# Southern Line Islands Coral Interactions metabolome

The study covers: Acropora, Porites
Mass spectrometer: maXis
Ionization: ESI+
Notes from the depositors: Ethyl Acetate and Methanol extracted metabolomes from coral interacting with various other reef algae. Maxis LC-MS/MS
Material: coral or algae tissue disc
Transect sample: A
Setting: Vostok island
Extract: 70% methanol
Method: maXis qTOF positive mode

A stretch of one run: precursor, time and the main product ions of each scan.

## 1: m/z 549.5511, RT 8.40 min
{"peaks": {"101.1078": 38, "109.1391": 32, "262.2441": 27, "263.2254": 28, "276.2591": 64, "285.2156": 27, "295.3084": 100, "304.2833": 31, "308.2632": 28, "313.3287": 48, "322.2890": 69, "322.3435": 27, "331.3432": 30, "333.3826": 27, "336.3059": 41, "336.3549": 34, "337.2425": 27, "350.3885": 34, "377.3348": 46, "378.3634": 53, "429.4993": 29, "438.4266": 28, "461.4823": 30, "509.7613": 27, "546.6323": 35, "547.5566": 37, "547.5876": 37, "549.5529": 62}}

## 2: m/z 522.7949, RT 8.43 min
{"peaks": {"95.1207": 24, "121.1471": 18, "122.1372": 14, "146.1464": 13, "151.1992": 14, "161.1190": 17, "167.1689": 14, "179.1301": 14, "201.1089": 17, "255.0766": 17, "255.3151": 13, "264.3111": 16, "289.0269": 15, "293.2825": 19, "336.3001": 17, "338.3766": 15, "425.3964": 15, "453.3979": 16, "460.5591": 16, "463.4170": 14, "463.4813": 17, "465.3043": 14, "479.4678": 15, "503.4801": 15, "519.4965": 16, "520.5025": 15, "520.5738": 22, "522.7946": 100}}

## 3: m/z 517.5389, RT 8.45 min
{"peaks": {"149.8878": 26, "157.8073": 23, "168.1973": 20, "177.2292": 18, "202.1986": 19, "220.2247": 23, "221.2261": 18, "225.0946": 18, "230.2000": 39, "231.2141": 22, "248.2210": 93, "259.1524": 18, "262.2860": 20, "266.2396": 67, "267.2338": 30, "371.3733": 22, "377.3455": 20, "403.3963": 19, "404.3538": 75, "405.3633": 25, "405.3958": 35, "456.4794": 78, "457.4839": 30, "461.4668": 25, "499.5649": 23, "515.5667": 34, "515.6519": 23, "517.5338": 100}}

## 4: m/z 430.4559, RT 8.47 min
{"peaks": {"102.0950": 18, "108.0790": 16, "132.0537": 17, "149.1163": 24, "152.1602": 17, "159.0600": 19, "161.1959": 16, "165.1532": 19, "181.1807": 16, "193.1501": 16, "209.1507": 20, "241.2313": 17, "249.2702": 16, "263.2240": 19, "300.1638": 19, "305.2129": 17, "312.3199": 18, "318.2838": 96, "319.2832": 27, "341.3673": 16, "345.4025": 19, "372.2777": 18, "372.3588": 19, "373.4543": 20, "385.3722": 18, "390.3940": 17, "413.3515": 16, "430.4560": 100}}

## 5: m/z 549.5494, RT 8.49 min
{"peaks": {"109.1058": 11, "111.0794": 11, "148.1359": 15, "189.1816": 12, "209.2111": 13, "221.2380": 11, "225.1601": 33, "226.1618": 11, "247.1503": 18, "276.2607": 18, "291.2646": 10, "313.3209": 19, "363.3949": 11, "367.3556": 12, "377.3401": 40, "378.3653": 18, "409.3750": 12, "434.4123": 16, "437.3887": 20, "489.5029": 46, "490.5039": 21, "490.5507": 11, "505.4490": 22, "546.5886": 12, "547.5695": 17, "547.5820": 16, "547.6462": 15, "549.5479": 100}}

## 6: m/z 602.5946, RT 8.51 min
{"peaks": {"141.1487": 6, "219.2264": 6, "221.2000": 10, "246.2402": 14, "263.2314": 6, "263.2733": 6, "274.2470": 8, "275.2455": 8, "292.2684": 17, "293.2744": 8, "296.1837": 6, "331.3432": 6, "334.2952": 9, "390.3507": 8, "409.4213": 7, "421.7260": 7, "521.5853": 9, "522.5920": 6, "532.5022": 7, "541.7097": 6, "542.5501": 34, "542.5917": 8, "543.5609": 16, "545.5545": 7, "599.6755": 7, "600.6014": 11, "600.6559": 7, "602.5936": 100}}

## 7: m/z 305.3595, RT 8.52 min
{"peaks": {"99.0846": 69, "115.1181": 56, "121.1449": 59, "123.1291": 59, "124.1317": 67, "133.1539": 59, "149.0774": 50, "164.1739": 62, "167.1354": 69, "179.1848": 56, "193.1528": 53, "207.1491": 56, "218.9465": 61, "221.2173": 78, "231.2279": 80, "240.2461": 62, "242.2619": 56, "245.2421": 50, "247.2192": 36, "265.2050": 55, "265.2925": 42, "266.2173": 100, "269.3344": 48, "283.2257": 67, "295.3348": 77, "298.2564": 53, "303.2686": 66, "303.3102": 52}}

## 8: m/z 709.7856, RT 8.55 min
{"peaks": {"157.1828": 6, "217.0040": 6, "221.2553": 6, "249.2042": 6, "250.2723": 9, "263.2960": 6, "283.2090": 7, "285.2560": 8, "321.3900": 6, "323.2971": 6, "327.3467": 6, "328.2562": 6, "329.3272": 7, "339.3183": 6, "342.2947": 7, "356.3978": 6, "375.3630": 6, "377.3848": 100, "378.3864": 35, "379.3866": 10, "382.4433": 6, "400.3199": 7, "411.3911": 6, "442.9185": 7, "507.4106": 6, "509.5052": 6, "541.5430": 6, "709.7836": 6}}

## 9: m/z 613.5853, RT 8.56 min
{"peaks": {"113.1406": 51, "143.1365": 63, "171.1796": 60, "207.1820": 94, "209.2091": 58, "222.2190": 60, "223.2350": 61, "225.2499": 100, "230.1758": 49, "235.2348": 66, "237.2137": 61, "237.2505": 54, "239.2343": 78, "261.2222": 58, "269.2021": 56, "269.2462": 49, "301.3189": 68, "311.2620": 65, "313.3232": 59, "319.3192": 52, "329.2729": 59, "329.3282": 50, "340.3154": 47, "366.3186": 58, "371.3378": 65, "383.3437": 65, "462.9501": 48, "611.7365": 56}}

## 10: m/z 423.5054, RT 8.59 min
{"peaks": {"83.9371": 69, "109.1411": 64, "113.1003": 56, "123.0849": 77, "124.1538": 51, "149.1552": 51, "185.2064": 66, "235.1794": 100, "237.1961": 63, "255.2674": 63, "259.2678": 64, "278.3029": 51, "287.1923": 59, "293.2378": 59, "298.8170": 73, "303.2963": 53, "320.3307": 70, "321.3244": 62, "322.9835": 56, "334.3683": 55, "337.1511": 52, "339.3380": 52, "339.3623": 60, "404.4844": 52, "407.4040": 53, "408.4814": 53, "421.3497": 56, "421.4358": 59}}

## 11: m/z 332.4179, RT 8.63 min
{"peaks": {"109.1079": 47, "109.1370": 67, "123.1247": 52, "129.1173": 59, "136.9800": 58, "137.1245": 89, "145.1207": 61, "151.1992": 47, "171.1791": 58, "188.2137": 39, "189.2200": 100, "193.1113": 47, "212.0653": 61, "215.2278": 34, "258.9570": 41, "260.2494": 48, "267.1925": 47, "275.1738": 33, "278.2398": 69, "288.2626": 50, "295.3142": 34, "296.2591": 38, "300.8816": 73, "315.2428": 61, "315.2994": 56, "322.2006": 59}}

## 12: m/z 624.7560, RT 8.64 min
{"peaks": {"101.1038": 14, "109.1370": 16, "133.1516": 16, "163.2000": 16, "195.1720": 14, "216.9981": 13, "219.1497": 14, "239.1751": 24, "261.2008": 19, "263.2281": 16, "279.2002": 14, "280.1922": 15, "283.2947": 49, "289.0269": 13, "301.0231": 15, "320.2684": 17, "335.3225": 16, "338.2192": 15, "391.4329": 17, "395.1039": 13, "423.4527": 14, "448.3430": 15, "563.5701": 13, "621.6223": 15, "621.6615": 20, "622.6348": 20, "622.7022": 16, "624.7581": 100}}

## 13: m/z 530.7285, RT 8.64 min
{"peaks": {"113.1046": 61, "123.0916": 78, "127.1593": 60, "183.1742": 58, "235.2191": 82, "243.0867": 62, "261.2587": 61, "263.2314": 60, "271.2521": 68, "293.2757": 61, "305.2896": 57, "317.3775": 58, "327.3481": 57, "332.3730": 57, "334.3501": 58, "335.3420": 57, "361.4169": 60, "379.3123": 58, "389.3996": 75, "403.4723": 57, "443.5130": 58, "447.4542": 57, "471.5595": 62, "498.9348": 58, "514.5948": 100, "528.3809": 62, "528.5090": 60, "530.7297": 90}}

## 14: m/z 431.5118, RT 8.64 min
{"peaks": {"105.1096": 81, "110.1457": 76, "112.0655": 72, "123.0871": 78, "141.1818": 100, "147.1564": 81, "149.0628": 76, "151.1307": 69, "221.1995": 70, "223.2201": 81, "272.1149": 72, "273.1897": 89, "277.0989": 69, "277.2082": 72, "290.3006": 85, "319.3130": 70, "341.3600": 80, "361.3564": 98, "363.2317": 76, "371.3762": 72, "376.3486": 98, "377.3726": 89, "384.2750": 69, "385.4191": 74, "387.4283": 70, "393.4321": 69, "415.4330": 81, "429.4705": 98}}

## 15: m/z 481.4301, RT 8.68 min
{"peaks": {"104.1442": 24, "110.8530": 23, "141.0441": 26, "156.0817": 24, "213.2409": 28, "221.0130": 24, "253.1665": 24, "261.1461": 24, "271.2455": 25, "287.2665": 24, "291.2714": 27, "310.2794": 32, "324.2977": 24, "345.3433": 28, "347.4252": 27, "354.3753": 28, "364.3859": 25, "371.2977": 26, "371.3201": 24, "380.3520": 25, "381.4280": 24, "382.4433": 24, "390.9211": 26, "393.3729": 33, "424.3912": 28, "479.4512": 39, "479.5102": 24, "481.4326": 100}}

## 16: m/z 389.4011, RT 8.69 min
{"peaks": {"109.1079": 21, "113.0982": 18, "120.1349": 19, "124.1295": 24, "126.0708": 18, "135.1666": 26, "137.1501": 21, "172.1806": 28, "179.2109": 36, "180.2094": 28, "182.1788": 18, "214.1633": 26, "223.2290": 19, "235.1764": 18, "249.2105": 29, "260.2430": 18, "261.2394": 22, "273.2325": 19, "274.7975": 19, "277.2878": 23, "291.2238": 23, "313.2986": 18, "322.2578": 20, "323.3664": 19, "329.2848": 18, "363.3076": 21, "387.3391": 23, "389.3972": 100}}

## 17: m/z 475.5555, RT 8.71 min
{"peaks": {"96.1251": 20, "117.0999": 19, "125.1071": 17, "132.8991": 26, "145.1615": 20, "151.1307": 17, "157.1554": 24, "249.1959": 18, "253.1981": 21, "291.3427": 17, "300.0845": 33, "317.2995": 19, "327.2904": 22, "363.4480": 23, "389.3839": 18, "389.4349": 18, "391.3739": 22, "403.4402": 20, "405.3175": 19, "435.4393": 18, "437.4603": 20, "445.5195": 19, "455.4007": 20, "457.5057": 24, "473.4937": 19, "473.5695": 100, "473.6712": 18, "475.5611": 48}}

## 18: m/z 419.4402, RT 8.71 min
{"peaks": {"99.0237": 97, "122.1328": 95, "127.1256": 67, "137.0826": 93, "151.1650": 79, "166.9733": 91, "177.1762": 71, "185.0458": 69, "185.1460": 81, "195.1942": 71, "202.1971": 74, "206.1933": 72, "217.2386": 72, "221.1610": 83, "221.2439": 83, "232.1611": 78, "235.2527": 67, "238.2695": 79, "247.2161": 76, "290.2939": 74, "307.2750": 83, "347.4030": 79, "349.3741": 84, "352.4258": 100, "353.3943": 78, "359.3651": 69, "388.3829": 76, "417.4577": 74}}

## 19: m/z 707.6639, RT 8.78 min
{"peaks": {"117.1278": 42, "159.0173": 76, "165.1189": 49, "166.1898": 61, "193.2386": 44, "207.2351": 42, "247.2317": 49, "251.2824": 41, "260.2302": 48, "286.3294": 57, "301.2594": 41, "302.1881": 42, "305.2998": 45, "315.3418": 41, "317.9061": 62, "318.2966": 45, "319.3130": 44, "346.2995": 43, "375.4627": 64, "392.9151": 56, "395.3137": 41, "410.3946": 46, "423.3995": 70, "426.4029": 52, "449.4944": 49, "505.0490": 45, "679.6905": 42, "707.6563": 100}}

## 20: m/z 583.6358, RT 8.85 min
{"peaks": {"107.1248": 42, "123.1247": 47, "135.1620": 45, "147.1805": 41, "165.1503": 44, "176.2104": 43, "192.2189": 46, "197.2008": 72, "205.2301": 46, "211.2140": 42, "211.2400": 44, "217.2416": 45, "218.1638": 45, "227.0387": 41, "249.1917": 41, "250.2657": 43, "265.2828": 42, "289.2953": 48, "291.3122": 48, "307.3273": 49, "325.3488": 45, "333.3380": 52, "337.3156": 45, "339.3366": 45, "352.3614": 87, "359.3764": 100, "567.6840": 48, "581.5519": 45}}

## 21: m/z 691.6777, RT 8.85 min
{"peaks": {"133.0483": 15, "155.1506": 14, "164.1688": 12, "195.2415": 12, "213.1246": 13, "227.0375": 13, "289.0438": 13, "319.2739": 13, "337.3120": 13, "347.3659": 13, "355.0201": 12, "358.4370": 100, "359.4441": 25, "360.4451": 12, "362.1552": 13, "365.3288": 12, "387.3794": 12, "393.3374": 12, "466.4343": 12, "561.6345": 12, "573.6657": 12, "615.6453": 13, "629.6964": 12, "689.6441": 14, "689.7360": 18, "689.7893": 20, "689.8392": 17, "691.6792": 84}}

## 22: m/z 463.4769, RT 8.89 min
{"peaks": {"109.1370": 26, "135.1019": 21, "141.0446": 21, "151.1797": 22, "157.1117": 24, "162.8684": 22, "163.1274": 22, "168.1792": 21, "180.1934": 25, "207.1434": 23, "211.1764": 21, "237.2076": 29, "249.2011": 27, "249.2420": 52, "250.2769": 21, "295.2630": 23, "313.1400": 26, "333.3972": 21, "351.3051": 24, "361.3223": 23, "383.4171": 23, "393.4301": 23, "423.4880": 33, "438.5351": 22, "461.3816": 27, "461.4407": 51, "461.5279": 32, "463.4745": 100}}

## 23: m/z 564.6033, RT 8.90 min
{"peaks": {"107.0860": 29, "109.1391": 30, "127.1660": 33, "134.0512": 31, "195.1664": 27, "197.1569": 24, "197.2072": 28, "203.2003": 26, "217.1980": 25, "226.2278": 26, "227.0367": 31, "243.2995": 24, "255.0036": 32, "258.2336": 25, "315.3065": 33, "363.3076": 24, "368.3253": 27, "392.3935": 39, "408.0753": 30, "464.4546": 26, "482.5617": 51, "483.5636": 37, "504.5538": 100, "561.6581": 34, "562.5616": 37, "562.6197": 27, "562.6531": 25, "564.6082": 84}}

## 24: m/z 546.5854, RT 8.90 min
{"peaks": {"111.1214": 29, "122.1438": 26, "151.1283": 31, "153.0651": 28, "156.0395": 23, "199.1435": 22, "225.1572": 100, "235.2190": 23, "237.2015": 23, "253.2425": 26, "281.2487": 40, "333.3318": 26, "373.4196": 25, "377.3321": 45, "379.3651": 30, "384.4736": 23, "432.3851": 36, "433.4219": 37, "434.4283": 26, "437.3785": 47, "438.3767": 38, "489.5076": 90, "490.5108": 30, "510.4536": 23, "529.6124": 26, "544.5916": 26, "544.6235": 50, "546.5833": 55}}

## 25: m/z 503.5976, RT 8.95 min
{"peaks": {"117.1387": 31, "123.0827": 63, "197.0004": 32, "203.1805": 33, "205.2284": 34, "219.0761": 30, "235.2283": 30, "259.7616": 35, "279.3067": 36, "286.0028": 30, "297.2123": 36, "361.3904": 34, "389.4598": 32, "390.4137": 32, "391.3700": 51, "405.4137": 30, "405.4899": 31, "423.4077": 32, "427.4146": 35, "427.4804": 30, "468.3966": 30, "484.2216": 31, "486.5802": 46, "501.4880": 41, "501.5471": 62, "501.5574": 62, "501.5913": 42, "503.5943": 100}}

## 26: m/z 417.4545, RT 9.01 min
{"peaks": {"113.1300": 48, "123.0830": 61, "136.9614": 48, "141.1463": 73, "149.1528": 69, "155.0738": 60, "215.1899": 55, "223.1547": 52, "223.1993": 48, "248.2656": 57, "273.2522": 82, "275.0946": 61, "277.2812": 57, "291.2612": 54, "293.2487": 75, "317.3279": 100, "322.3507": 78, "329.2921": 55, "331.2998": 64, "333.3936": 70, "357.3266": 54, "357.3718": 73, "359.3142": 49, "375.4032": 48, "386.4124": 58, "415.3908": 61, "415.4233": 55, "415.4749": 64}}

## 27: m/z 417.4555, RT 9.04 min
{"peaks": {"91.0896": 88, "165.0857": 84, "166.1564": 80, "172.1806": 86, "183.1176": 84, "195.1386": 96, "199.1856": 96, "201.1739": 80, "203.1805": 100, "213.2060": 82, "224.1311": 82, "270.2401": 78, "293.2416": 78, "295.9988": 80, "307.2924": 80, "318.2505": 78, "319.2242": 100, "319.3380": 100, "332.4130": 80, "349.3349": 88, "352.2726": 74, "359.3953": 96, "361.3660": 82, "373.3351": 74, "385.4354": 80, "401.4616": 88, "415.3937": 76, "415.4464": 92}}

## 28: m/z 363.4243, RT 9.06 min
{"peaks": {"96.1290": 27, "98.0570": 20, "105.1035": 24, "119.1276": 52, "121.1436": 22, "122.1548": 22, "123.1268": 22, "147.1733": 24, "149.1479": 19, "149.1821": 22, "158.1626": 22, "159.0174": 25, "177.0861": 21, "179.2090": 100, "180.2148": 19, "181.1379": 22, "193.2276": 21, "197.2128": 21, "237.1984": 21, "273.2621": 19, "292.3425": 28, "303.3692": 22, "307.3518": 21, "309.3441": 20, "319.3167": 19, "331.3940": 30, "345.2878": 23, "361.3572": 29}}

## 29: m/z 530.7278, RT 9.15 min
{"peaks": {"111.1519": 63, "117.1355": 47, "135.1701": 49, "207.7608": 65, "235.2131": 53, "268.2389": 47, "275.2309": 55, "294.3342": 72, "298.9864": 56, "329.3723": 56, "333.4015": 59, "347.3740": 56, "375.4496": 54, "377.3268": 63, "390.4024": 47, "396.2527": 54, "403.4847": 51, "409.4037": 76, "419.4363": 49, "440.4507": 68, "452.4155": 53, "459.5148": 76, "465.4205": 51, "480.4579": 58, "489.4700": 60, "503.4891": 54, "513.5680": 55, "528.6003": 100}}

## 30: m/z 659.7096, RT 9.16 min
{"peaks": {"121.1439": 14, "138.0830": 18, "166.1293": 17, "187.2221": 21, "218.1942": 13, "261.1792": 14, "262.1806": 17, "280.1931": 14, "303.2937": 18, "311.2487": 17, "353.3468": 14, "354.3643": 15, "362.2846": 13, "365.3446": 13, "375.4616": 13, "447.5219": 14, "461.0807": 13, "473.4072": 17, "491.9525": 14, "505.5009": 13, "543.6478": 14, "599.6600": 21, "599.7374": 17, "600.6516": 20, "600.6793": 15, "657.7375": 36, "657.8549": 16, "659.7074": 100}}

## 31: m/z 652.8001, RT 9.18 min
{"peaks": {"95.0814": 47, "107.1244": 48, "133.1481": 51, "164.2040": 61, "166.1110": 45, "207.2487": 69, "215.2076": 47, "219.0939": 46, "227.0313": 60, "234.2158": 52, "236.1878": 55, "244.0230": 73, "246.2435": 51, "249.3077": 44, "268.2570": 53, "285.3224": 49, "290.2480": 100, "297.2130": 60, "312.2941": 49, "331.3454": 46, "339.2675": 59, "349.2885": 46, "349.3964": 59, "404.3137": 48, "540.5240": 57, "593.0723": 53, "612.6053": 45, "649.7130": 48}}

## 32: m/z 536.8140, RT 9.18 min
{"peaks": {"121.1466": 9, "132.1372": 7, "139.0834": 7, "158.1384": 8, "161.8190": 10, "191.1942": 8, "208.2065": 11, "218.1932": 9, "223.1667": 8, "225.1962": 8, "234.1884": 15, "236.2060": 18, "261.2036": 7, "261.2422": 7, "262.2469": 8, "267.2148": 14, "445.5288": 12, "461.5001": 8, "494.3926": 7, "495.4731": 100, "495.5362": 8, "496.4789": 67, "497.4922": 15, "520.7591": 8, "522.7407": 15, "524.6535": 10, "534.5029": 7, "534.6188": 9}}

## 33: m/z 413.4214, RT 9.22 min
{"peaks": {"109.1359": 27, "113.0974": 31, "122.1362": 25, "133.1413": 26, "151.1146": 27, "153.1424": 23, "160.0263": 29, "171.0644": 48, "177.1530": 28, "184.9571": 26, "189.1598": 100, "191.1727": 24, "197.1629": 32, "212.2250": 24, "213.2469": 29, "221.0132": 25, "221.1464": 26, "229.2105": 25, "235.2038": 27, "243.2098": 29, "253.2454": 24, "263.2536": 30, "277.1844": 23, "297.3178": 25, "301.2443": 50, "319.2514": 24, "327.2891": 26, "372.3032": 23}}

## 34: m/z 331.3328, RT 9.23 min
{"peaks": {"96.1226": 78, "141.1568": 84, "147.0970": 82, "157.1413": 92, "191.1392": 86, "193.1561": 57, "203.1695": 59, "203.1979": 92, "209.1424": 86, "213.1975": 61, "233.1691": 63, "260.2202": 47, "271.1729": 14, "292.1749": 63, "297.3727": 100, "313.3221": 63, "329.2997": 57}}

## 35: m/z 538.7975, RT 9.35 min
{"peaks": {"109.1474": 17, "121.1077": 17, "137.0733": 15, "149.1839": 14, "164.9655": 14, "165.1471": 14, "167.1663": 14, "183.1715": 14, "201.1711": 19, "205.2142": 15, "221.1966": 14, "239.1830": 15, "247.2318": 15, "250.2927": 14, "281.1961": 19, "301.2719": 14, "310.3637": 14, "368.9827": 17, "391.3779": 16, "406.4043": 14, "444.4783": 14, "445.1667": 14, "495.4764": 30, "506.2038": 15, "514.8478": 14, "536.7134": 14, "536.8120": 60, "538.7960": 100}}

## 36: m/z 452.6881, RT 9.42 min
{"peaks": {"114.1357": 13, "121.1428": 26, "133.1356": 10, "135.1705": 12, "136.1288": 9, "141.1818": 9, "151.1283": 10, "153.1390": 9, "161.1833": 9, "165.9949": 10, "179.9744": 10, "181.0495": 10, "246.9471": 10, "249.2734": 9, "292.2404": 9, "317.3138": 10, "325.2125": 11, "359.3802": 10, "361.3640": 9, "379.3589": 9, "385.3123": 9, "391.3582": 9, "391.4055": 10, "435.4685": 9, "450.4900": 10, "450.6516": 9, "450.6797": 16, "452.6909": 100}}

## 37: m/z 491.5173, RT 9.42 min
{"peaks": {"123.0849": 32, "123.1600": 26, "154.1902": 31, "157.1404": 26, "159.0301": 26, "171.1296": 30, "180.1240": 24, "183.1284": 26, "189.1981": 29, "195.1804": 25, "205.1657": 24, "209.1219": 29, "211.1677": 27, "252.1888": 25, "277.2779": 31, "343.3672": 32, "359.2859": 25, "363.3836": 37, "375.4562": 26, "399.4522": 25, "431.4927": 41, "433.4322": 26, "442.2360": 32, "459.4962": 27, "472.5284": 27, "488.5622": 27, "489.4021": 37, "491.5239": 100}}

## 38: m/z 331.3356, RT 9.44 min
{"peaks": {"96.0198": 73, "121.1406": 75, "123.1578": 53, "125.1383": 87, "129.0834": 9, "146.1633": 67, "149.0094": 100, "154.1778": 45, "170.0300": 55, "178.1605": 89, "179.1023": 67, "191.1442": 78, "193.1556": 65, "194.7718": 9, "203.1606": 91, "240.1505": 64, "240.2678": 78, "246.1938": 69, "248.8242": 73, "267.1926": 76, "273.2720": 45, "275.1937": 31, "298.0984": 9}}

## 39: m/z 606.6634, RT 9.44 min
{"peaks": {"95.1227": 25, "109.1391": 25, "123.0982": 54, "123.1600": 26, "155.1011": 25, "175.2079": 25, "195.1776": 25, "203.1493": 28, "232.9929": 47, "238.1682": 29, "267.2609": 29, "271.0751": 26, "276.2640": 26, "293.3439": 25, "310.2795": 28, "322.2861": 41, "323.2844": 26, "434.4627": 44, "435.4602": 27, "448.4443": 28, "462.5520": 25, "496.7321": 25, "520.7587": 25, "547.5877": 26, "569.6934": 30, "603.6769": 67, "604.6882": 34, "606.6580": 100}}

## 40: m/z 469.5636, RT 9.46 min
{"peaks": {"116.0921": 8, "135.1042": 3, "139.1200": 4, "140.1219": 5, "148.9899": 3, "169.1849": 4, "172.1848": 5, "175.2131": 4, "220.2473": 3, "233.2756": 4, "242.2527": 4, "273.1437": 5, "290.2973": 4, "319.3079": 4, "326.2902": 4, "333.3936": 4, "358.4337": 4, "371.3072": 4, "394.4673": 3, "402.4678": 3, "403.3644": 4, "466.6880": 4, "466.7457": 4, "466.9756": 4, "467.5128": 4, "467.5447": 4, "467.7017": 7, "469.5653": 100}}

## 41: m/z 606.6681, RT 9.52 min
{"peaks": {"108.0087": 20, "123.1645": 27, "161.0722": 22, "207.1033": 23, "218.2138": 33, "263.2185": 22, "264.2271": 23, "276.2637": 42, "277.2812": 42, "279.2236": 21, "304.2719": 22, "321.3009": 23, "322.2886": 100, "323.2976": 35, "370.4179": 22, "434.4553": 50, "435.4618": 20, "479.7295": 21, "497.4680": 25, "509.5233": 23, "542.6832": 32, "546.6307": 31, "561.5544": 26, "603.7109": 50, "604.6344": 21, "604.7007": 30, "604.7399": 23, "606.6606": 28}}

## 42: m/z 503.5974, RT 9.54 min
{"peaks": {"140.1690": 33, "179.2174": 31, "194.1917": 27, "219.2519": 53, "232.9899": 30, "261.2234": 28, "263.2218": 27, "273.2344": 31, "305.2825": 31, "318.3002": 30, "321.2224": 28, "349.3573": 30, "350.7240": 31, "365.4431": 33, "375.3377": 29, "379.2969": 31, "390.3657": 42, "391.3622": 29, "417.4531": 29, "435.4810": 31, "443.4959": 31, "457.4602": 33, "483.5649": 28, "485.4821": 36, "492.5619": 32, "501.4724": 30, "501.5631": 84, "503.5960": 100}}

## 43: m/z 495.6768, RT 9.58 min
{"peaks": {"100.1196": 6, "105.1035": 6, "117.1129": 6, "121.1470": 6, "138.1767": 10, "153.1120": 6, "159.0224": 10, "159.0500": 6, "173.2034": 6, "174.0768": 6, "195.1359": 6, "208.2467": 15, "210.2648": 10, "211.1706": 6, "226.2586": 6, "227.0367": 11, "239.2998": 9, "261.2362": 6, "309.3091": 6, "311.0092": 6, "322.2328": 6, "333.3209": 6, "477.6622": 100, "478.6555": 50, "479.6512": 16, "481.8983": 6, "493.5397": 6, "495.6721": 19}}

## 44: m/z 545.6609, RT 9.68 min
{"peaks": {"123.0947": 59, "151.0892": 48, "165.1600": 65, "165.1907": 49, "205.0921": 52, "215.2635": 45, "231.1833": 45, "253.0186": 50, "275.2378": 47, "279.2580": 44, "281.2373": 50, "290.2647": 49, "302.9651": 44, "305.2979": 51, "361.2034": 44, "382.0760": 47, "390.3728": 47, "421.5040": 46, "423.4023": 48, "462.9491": 45, "500.5671": 60, "503.9932": 45, "508.7410": 66, "527.6572": 85, "529.5831": 45, "543.5079": 77, "543.5801": 56, "543.6525": 100}}

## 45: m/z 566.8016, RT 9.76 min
{"peaks": {"115.1261": 14, "123.1066": 16, "159.0334": 27, "183.1403": 19, "184.1491": 17, "227.0475": 100, "227.0843": 19, "227.2013": 15, "228.0568": 26, "229.0563": 14, "243.2076": 16, "273.1936": 16, "301.2318": 15, "318.3055": 16, "325.1785": 14, "393.4717": 15, "401.4161": 19, "419.4367": 16, "518.8016": 15, "520.8091": 97, "521.8176": 39, "529.5017": 15, "533.5493": 15, "548.8181": 37, "564.0949": 22, "564.2084": 21, "564.5671": 23, "564.6246": 35}}

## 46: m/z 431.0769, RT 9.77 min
{"peaks": {"91.0182": 22, "103.0961": 20, "121.1159": 22, "121.1510": 20, "133.0435": 23, "149.1550": 18, "159.0315": 100, "160.0435": 20, "167.1412": 19, "182.9678": 20, "185.2121": 16, "203.1849": 21, "221.1661": 20, "227.0459": 30, "249.1821": 16, "264.3146": 21, "265.2280": 22, "275.2767": 19, "305.3150": 18, "345.4197": 25, "346.7639": 16, "361.3063": 19, "361.3895": 19, "372.3390": 20, "373.3960": 16, "373.4439": 16, "376.3134": 18, "429.4433": 18}}

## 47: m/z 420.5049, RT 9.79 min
{"peaks": {"114.1414": 49, "122.1055": 100, "123.0932": 50, "123.1219": 58, "149.0046": 47, "149.0847": 64, "151.1382": 56, "194.1735": 55, "203.1962": 51, "223.0016": 49, "223.1835": 51, "235.2246": 55, "237.2132": 55, "237.2469": 58, "251.2349": 62, "259.2421": 53, "281.2611": 47, "294.3650": 50, "305.2627": 94, "315.3114": 47, "321.2917": 55, "332.7960": 58, "358.3421": 53, "359.3828": 49, "376.3633": 51, "377.4183": 51, "387.4769": 51, "404.4163": 58}}

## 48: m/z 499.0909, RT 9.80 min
{"peaks": {"60.0805": 10, "122.1476": 9, "157.8351": 9, "159.0317": 30, "160.0334": 12, "175.2112": 16, "181.1285": 12, "181.1977": 10, "205.8235": 11, "217.1379": 9, "218.2421": 9, "227.0465": 100, "268.2675": 10, "295.0656": 10, "352.4133": 10, "361.3326": 9, "363.1055": 11, "371.4405": 10, "455.3340": 10, "455.4937": 13, "458.3333": 12, "481.0139": 11, "496.5348": 16, "496.5546": 15, "496.7700": 11, "497.0423": 10, "497.5059": 10, "497.5599": 13}}

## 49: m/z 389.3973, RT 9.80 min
{"peaks": {"108.0989": 80, "121.9915": 80, "123.1639": 68, "137.1243": 91, "140.1688": 85, "151.1651": 70, "151.1920": 72, "172.1995": 100, "179.0765": 70, "183.1428": 96, "184.1922": 80, "193.1679": 70, "203.1877": 82, "251.2286": 98, "261.2394": 68, "269.1518": 68, "287.3009": 74, "303.2474": 98, "305.2940": 76, "315.3044": 67, "329.2758": 67, "331.2955": 82, "331.3311": 91, "331.7909": 72, "341.3351": 91, "344.3549": 68, "368.9779": 68, "387.3997": 93}}

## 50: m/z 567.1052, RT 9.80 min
{"peaks": {"111.8835": 10, "123.0976": 16, "143.1635": 10, "159.0288": 38, "160.0208": 10, "176.1505": 10, "193.1914": 12, "203.1791": 11, "219.0103": 11, "227.0466": 100, "228.0546": 13, "229.1344": 10, "307.2727": 11, "319.3217": 10, "321.3774": 13, "435.4026": 11, "509.5393": 11, "513.5236": 15, "520.8051": 45, "520.8932": 11, "521.5067": 11, "521.8036": 26, "535.9838": 10, "546.8215": 10, "548.8192": 31, "549.7974": 16, "564.6212": 25, "565.5960": 24}}

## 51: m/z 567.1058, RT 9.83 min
{"peaks": {"103.9547": 11, "159.0292": 17, "171.1822": 14, "205.2470": 10, "219.0220": 10, "227.0479": 100, "261.1556": 12, "295.0647": 12, "299.1861": 10, "305.2939": 10, "307.3109": 10, "309.0476": 10, "340.2375": 10, "341.3693": 11, "363.0851": 14, "415.3815": 10, "496.8183": 12, "520.8014": 46, "522.8028": 10, "524.5747": 10, "530.7377": 10, "548.8236": 26, "549.8171": 16, "551.8177": 11, "564.6208": 17, "564.6898": 10, "565.5698": 14}}
